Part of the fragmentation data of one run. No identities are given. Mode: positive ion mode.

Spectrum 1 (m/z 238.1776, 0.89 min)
84.9601:2 151.0093:22 164.0411:5 178.0568:6 184.9118:1 194.0892:2 197.9122:2 238.1777:100

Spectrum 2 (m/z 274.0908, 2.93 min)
102.0919:9 158.0441:8 191.9742:21 197.8199:6 209.9840:31 224.9547:10 232.9579:6 250.9706:14 266.1883:6 274.0905:100

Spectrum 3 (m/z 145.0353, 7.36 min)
71.0498:4 78.9977:3 83.0135:2 84.9603:3 85.0289:2 97.0081:15 99.0446:18 117.0704:2 121.9665:15 122.0195:100 127.0391:4 145.0370:3

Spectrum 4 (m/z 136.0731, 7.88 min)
71.9299:4 72.9378:11 76.9336:15 80.0583:2 86.9737:5 90.9483:9 91.0548:100 93.0579:2 94.9439:8 104.9836:2 107.9508:3 108.0450:2 108.0522:2 108.9587:6 112.9545:2 117.9596:10 118.0655:4 125.9615:9 126.9556:15 136.0754:37

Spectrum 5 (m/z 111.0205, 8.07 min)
79.0185:8 83.0498:6 88.0048:100 93.0703:3 97.0100:60 100.0114:3 106.0152:3

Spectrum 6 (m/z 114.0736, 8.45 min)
71.0298:14 72.9378:21 73.0475:23 90.9482:15 91.0579:100 93.0371:4 108.9586:6 114.0739:5

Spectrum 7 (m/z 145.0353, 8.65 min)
97.0081:15 99.0445:8 121.9664:27 122.0195:100 127.0389:2 145.0357:5

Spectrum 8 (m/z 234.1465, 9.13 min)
105.0703:23 134.0611:18 146.0596:71 177.0562:16 190.0497:57 190.1948:15 195.0996:100 213.0241:14 218.1593:15 218.1921:21

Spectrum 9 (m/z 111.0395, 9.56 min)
78.9991:2 79.0186:3 83.0497:3 87.0046:9 88.0048:100 93.0704:4 97.0100:53 100.0112:3 106.0153:3

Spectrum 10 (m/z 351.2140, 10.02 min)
79.0550:7 81.0707:11 83.0865:5 91.0553:5 93.0707:11 95.0863:11 96.9956:5 105.0706:6 107.0862:6 109.1014:7 119.0861:5 121.1018:6 135.1171:5 147.1167:6 179.0701:5 233.1157:5 237.1095:5 259.2062:7 291.1555:6 293.1367:8 306.1382:8 351.2149:100

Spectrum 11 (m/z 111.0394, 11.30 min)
83.0498:3 83.0860:2 87.0046:9 88.0048:100 91.0547:3 93.0704:7 97.0100:58 100.0113:5 106.0154:3

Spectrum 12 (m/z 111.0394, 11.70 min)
78.9992:2 83.0497:4 83.0860:2 87.0046:7 88.0048:100 91.0548:2 93.0704:6 97.0100:54 100.0113:5 106.0149:3

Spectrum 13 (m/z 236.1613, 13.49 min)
123.9472:5 146.0603:5 180.0063:5 195.0983:11 236.1617:100

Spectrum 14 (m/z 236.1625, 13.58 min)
129.0945:4 146.0600:5 195.0996:11 236.1620:100

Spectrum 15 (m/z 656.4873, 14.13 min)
81.0708:3 83.0862:2 84.8792:1 109.1018:2 124.0374:3 224.0536:3 226.0688:11 242.0634:3 242.8859:1 244.0793:35 244.1030:2 656.4879:100

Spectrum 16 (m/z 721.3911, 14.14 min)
77.9694:5 81.0706:6 103.0135:60 123.0414:4 157.0603:14 162.9143:3 173.0545:4 227.1020:14 330.1785:3 415.2457:11 437.2325:3 463.2044:6 481.2179:43 539.1774:5 539.2593:100 632.3242:4 651.3455:5 721.3864:68

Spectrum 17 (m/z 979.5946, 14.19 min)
83.0864:4 203.0517:6 212.8720:6 335.2576:5 365.1030:8 461.5563:5 537.3032:48 699.3591:34 979.5914:100

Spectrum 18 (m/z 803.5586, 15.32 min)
81.0706:7 85.0287:5 91.0394:4 95.0857:6 97.0288:6 123.0418:6 159.8897:5 220.1505:5 350.9857:4 421.3544:5 521.3066:16 523.3242:12 725.7466:5 803.5657:100

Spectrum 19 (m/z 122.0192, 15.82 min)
70.0132:23 79.0185:100 88.0237:30 97.0081:2 122.0195:7

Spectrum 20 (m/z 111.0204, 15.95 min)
78.9993:2 79.0185:9 83.0499:4 83.0608:2 87.0046:5 88.0048:100 97.0100:51 100.0114:6 106.0152:3

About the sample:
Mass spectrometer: Q Exactive
Sample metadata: run type: medium control; extract: methanol
Title: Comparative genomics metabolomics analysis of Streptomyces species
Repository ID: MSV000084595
